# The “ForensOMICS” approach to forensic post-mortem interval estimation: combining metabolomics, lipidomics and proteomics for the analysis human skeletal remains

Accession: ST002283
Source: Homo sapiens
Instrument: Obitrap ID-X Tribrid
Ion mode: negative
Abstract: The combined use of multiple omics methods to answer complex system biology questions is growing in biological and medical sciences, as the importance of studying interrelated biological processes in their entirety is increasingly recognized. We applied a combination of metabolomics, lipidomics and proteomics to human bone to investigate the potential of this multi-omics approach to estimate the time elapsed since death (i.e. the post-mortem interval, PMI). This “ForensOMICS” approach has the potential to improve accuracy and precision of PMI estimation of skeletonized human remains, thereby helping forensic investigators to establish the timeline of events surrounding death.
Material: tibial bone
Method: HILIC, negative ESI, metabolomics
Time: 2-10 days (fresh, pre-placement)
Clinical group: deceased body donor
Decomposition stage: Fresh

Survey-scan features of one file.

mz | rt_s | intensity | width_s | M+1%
922.606 | 366 | 5.0e4 | 6 | -
861.546 | 366 | 3.2e4 | 5 | -
755.350 | 366 | 3.0e4 | 38 | -
446.261 | 366 | 2.9e4 | 9 | -
745.480 | 366 | 5.6e4 | 7 | -
580.863 | 368 | 3.0e4 | 14 | -
746.484 | 368 | 2.8e4 | 8 | -
941.201 | 369 | 1.5e5 | 6 | -
942.201 | 369 | 1.4e5 | 5 | -
1065.207 | 369 | 1.0e5 | 5 | 87
1019.217 | 369 | 5.6e4 | 5 | 90
640.419 | 369 | 3.4e4 | 6 | 52
923.609 | 369 | 3.1e4 | 5 | -
703.512 | 370 | 4.4e4 | 9 | -
442.892 | 370 | 7.8e4 | 179 | -
1068.206 | 370 | 4.6e4 | 5 | 65
744.552 | 371 | 3.3e4 | 5 | -
518.300 | 371 | 3.0e4 | 28 | -
540.461 | 372 | 8.2e4 | 6 | -
557.451 | 372 | 4.6e4 | 6 | 50
718.852 | 372 | 4.0e4 | 51 | -
654.438 | 372 | 2.8e4 | 5 | -
530.432 | 373 | 5.0e4 | 5 | 49
572.850 | 373 | 3.8e4 | 61 | -
697.523 | 373 | 4.1e4 | 12 | -
708.824 | 373 | 2.9e4 | 19 | -
644.848 | 374 | 3.3e4 | 23 | -
436.875 | 375 | 4.4e4 | 33 | -
684.337 | 376 | 5.4e4 | 50 | -
582.878 | 376 | 9.4e4 | 58 | -
570.471 | 376 | 4.7e4 | 5 | 42
640.837 | 376 | 3.7e4 | 29 | -
699.475 | 376 | 3.5e4 | 10 | -
700.479 | 376 | 3.2e4 | 5 | -
560.442 | 376 | 2.8e4 | 6 | -
735.562 | 377 | 8.3e4 | 6 | 34
723.586 | 377 | 6.6e4 | 5 | 41
440.887 | 377 | 3.8e4 | 30 | -
368.888 | 377 | 3.7e4 | 58 | -
820.573 | 377 | 4.1e4 | 10 | 53
706.596 | 378 | 1.4e5 | 6 | 40
696.567 | 378 | 8.0e4 | 7 | 45
650.865 | 378 | 7.0e4 | 58 | -
514.891 | 379 | 1.4e5 | 175 | -
488.891 | 379 | 3.0e4 | 32 | -
446.904 | 379 | 1.4e5 | 66 | -
482.331 | 379 | 6.5e4 | 61 | -
578.866 | 379 | 5.4e4 | 55 | -
544.414 | 379 | 5.3e4 | 6 | 39
504.863 | 379 | 5.2e4 | 27 | -
576.861 | 379 | 4.1e4 | 54 | -
376.902 | 379 | 3.1e4 | 5 | -
377.242 | 379 | 2.8e4 | 13 | -
508.874 | 380 | 4.3e4 | 31 | -
646.854 | 380 | 3.7e4 | 28 | -
676.391 | 380 | 3.5e4 | 29 | -
709.361 | 380 | 2.9e4 | 10 | -
483.326 | 380 | 7.4e4 | 70 | 41
845.414 | 380 | 4.2e4 | 14 | -
797.397 | 380 | 3.4e4 | 7 | -
682.532 | 380 | 3.3e4 | 10 | -
798.423 | 380 | 3.1e4 | 15 | -
844.412 | 381 | 4.1e4 | 13 | -
974.598 | 382 | 1.1e5 | 5 | 55
726.384 | 382 | 8.7e4 | 74 | -
648.368 | 382 | 8.2e4 | 47 | 46
681.528 | 382 | 7.1e4 | 9 | -
586.458 | 382 | 4.8e4 | 4 | -
1042.585 | 382 | 4.8e4 | 4 | 41
896.583 | 382 | 4.7e4 | 4 | 49
606.321 | 382 | 4.5e4 | 5 | -
613.477 | 382 | 4.2e4 | 3 | -
761.529 | 382 | 4.1e4 | 6 | 51
720.407 | 382 | 3.9e4 | 47 | 74
583.468 | 382 | 3.4e4 | 5 | -
566.476 | 383 | 4.9e4 | 7 | 43
1155.485 | 383 | 4.0e4 | 3 | 65
596.487 | 384 | 1.2e5 | 6 | 42
511.173 | 384 | 8.0e4 | 19 | 41
935.590 | 384 | 6.7e4 | 5 | 56
689.391 | 384 | 6.2e4 | 12 | -
1088.501 | 384 | 4.1e4 | 11 | -
422.300 | 384 | 3.1e4 | 5 | -
750.529 | 384 | 3.0e4 | 4 | -
1025.468 | 384 | 3.0e4 | 11 | -
941.495 | 385 | 8.4e4 | 5 | -
1014.497 | 385 | 6.7e4 | 10 | -
625.259 | 385 | 3.6e4 | 5 | -
943.495 | 385 | 3.4e4 | 10 | -
600.373 | 385 | 7.8e4 | 13 | -
535.383 | 385 | 4.9e4 | 26 | -
747.310 | 386 | 6.5e4 | 6 | 46
831.524 | 386 | 6.2e4 | 7 | -
1079.836 | 386 | 5.1e4 | 5 | 81
899.509 | 386 | 3.2e4 | 9 | -
537.378 | 386 | 3.0e4 | 10 | -
742.805 | 387 | 7.8e4 | 4 | -
861.541 | 387 | 7.0e4 | 7 | 77
833.544 | 387 | 4.6e4 | 9 | -
786.574 | 387 | 3.8e4 | 7 | 63
704.580 | 387 | 3.1e4 | 9 | -
929.529 | 387 | 3.1e4 | 9 | 79
713.414 | 387 | 3.0e4 | 10 | -
867.514 | 387 | 1.1e5 | 9 | 65
754.391 | 387 | 8.7e4 | 5 | -
618.350 | 387 | 5.7e4 | 19 | -
439.352 | 387 | 5.5e4 | 13 | -
561.392 | 387 | 3.6e4 | 8 | -
765.571 | 388 | 1.3e5 | 7 | 60
747.328 | 388 | 5.0e4 | 6 | 110
886.546 | 388 | 3.7e4 | 9 | -
821.506 | 388 | 3.6e4 | 9 | -
747.461 | 389 | 1.1e5 | 6 | -
807.520 | 389 | 1.0e5 | 9 | 45
889.492 | 389 | 7.5e4 | 10 | -
900.524 | 389 | 6.8e4 | 10 | -
597.435 | 389 | 4.1e4 | 8 | -
645.384 | 389 | 2.9e4 | 10 | -
832.538 | 389 | 9.6e4 | 9 | -
968.511 | 389 | 3.8e4 | 12 | -
895.492 | 389 | 3.6e4 | 9 | 60
1013.493 | 390 | 1.2e5 | 10 | -
1020.514 | 390 | 8.5e4 | 7 | 29
822.509 | 390 | 3.6e4 | 9 | -
639.445 | 390 | 3.0e4 | 6 | -
873.508 | 390 | 1.3e5 | 10 | 52
1009.482 | 390 | 4.9e4 | 7 | 39
942.499 | 390 | 3.9e4 | 11 | -
661.400 | 390 | 3.7e4 | 10 | -
1081.481 | 391 | 6.8e4 | 11 | 57
890.497 | 391 | 4.6e4 | 10 | -
1149.468 | 391 | 4.5e4 | 6 | 41
1155.485 | 391 | 4.4e4 | 4 | 61
957.478 | 391 | 4.3e4 | 6 | 74
491.315 | 391 | 3.3e4 | 35 | -
1087.498 | 391 | 8.7e4 | 6 | -
826.556 | 391 | 6.1e4 | 6 | 66
1077.469 | 391 | 3.5e4 | 7 | -
776.542 | 391 | 3.3e4 | 12 | -
760.555 | 394 | 8.9e4 | 6 | 42
727.498 | 394 | 4.8e4 | 5 | 38
466.300 | 394 | 6.4e4 | 34 | -
909.552 | 395 | 6.9e4 | 8 | 65
977.539 | 395 | 4.2e4 | 5 | 50
377.242 | 395 | 2.9e4 | 11 | -
679.512 | 395 | 2.9e4 | 6 | 53
451.377 | 396 | 1.1e5 | 6 | 31
737.427 | 397 | 7.3e4 | 7 | 76
640.440 | 397 | 6.1e4 | 6 | 65
613.421 | 397 | 6.0e4 | 6 | 51
707.542 | 397 | 3.1e4 | 10 | -
725.607 | 397 | 3.0e4 | 8 | -
705.528 | 398 | 6.6e4 | 8 | -
702.541 | 398 | 6.4e4 | 10 | 41
724.607 | 398 | 3.8e4 | 7 | -
412.121 | 398 | 6.1e4 | 33 | -
605.334 | 398 | 5.9e4 | 15 | -
845.414 | 398 | 3.7e4 | 15 | -
923.590 | 399 | 5.0e4 | 7 | 58
656.822 | 399 | 3.3e4 | 10 | -
731.329 | 399 | 4.2e4 | 14 | -
873.666 | 399 | 4.0e4 | 7 | -
553.329 | 399 | 3.0e4 | 12 | -
775.948 | 400 | 7.2e4 | 8 | 86
844.412 | 400 | 4.6e4 | 12 | -
559.470 | 400 | 4.2e4 | 11 | -
644.848 | 401 | 4.6e4 | 14 | -
625.465 | 401 | 3.4e4 | 5 | -
517.297 | 401 | 7.2e4 | 33 | -
877.551 | 401 | 2.9e4 | 11 | -
367.356 | 401 | 2.9e4 | 4 | -
593.439 | 402 | 8.7e4 | 8 | -
458.877 | 402 | 4.6e4 | 13 | -
491.248 | 402 | 2.9e4 | 14 | -
949.605 | 402 | 1.3e5 | 6 | 69
560.346 | 402 | 9.0e4 | 34 | 30
439.281 | 402 | 7.7e4 | 32 | -
870.544 | 402 | 4.5e4 | 5 | 46
733.559 | 402 | 3.4e4 | 9 | -
1017.592 | 402 | 3.3e4 | 6 | 56
559.434 | 402 | 2.9e4 | 3 | -
762.941 | 403 | 4.0e4 | 6 | 84
520.848 | 403 | 3.6e4 | 15 | -
908.628 | 404 | 4.8e4 | 6 | 49
504.862 | 404 | 4.7e4 | 15 | -
588.397 | 405 | 5.0e4 | 4 | 38
508.471 | 405 | 4.2e4 | 5 | 50
445.219 | 405 | 3.0e4 | 15 | -
708.612 | 405 | 1.0e5 | 6 | 46
598.503 | 405 | 6.1e4 | 5 | 39
666.459 | 405 | 5.6e4 | 4 | 41
1053.925 | 405 | 4.2e4 | 3 | 47
526.865 | 405 | 3.4e4 | 15 | 46
698.583 | 406 | 5.1e4 | 6 | 42
567.454 | 406 | 4.7e4 | 5 | -
620.454 | 406 | 3.1e4 | 5 | -
828.573 | 407 | 6.5e4 | 6 | 73
370.158 | 408 | 3.4e4 | 45 | -
734.531 | 409 | 8.3e4 | 6 | 49
1015.509 | 409 | 6.5e4 | 6 | -
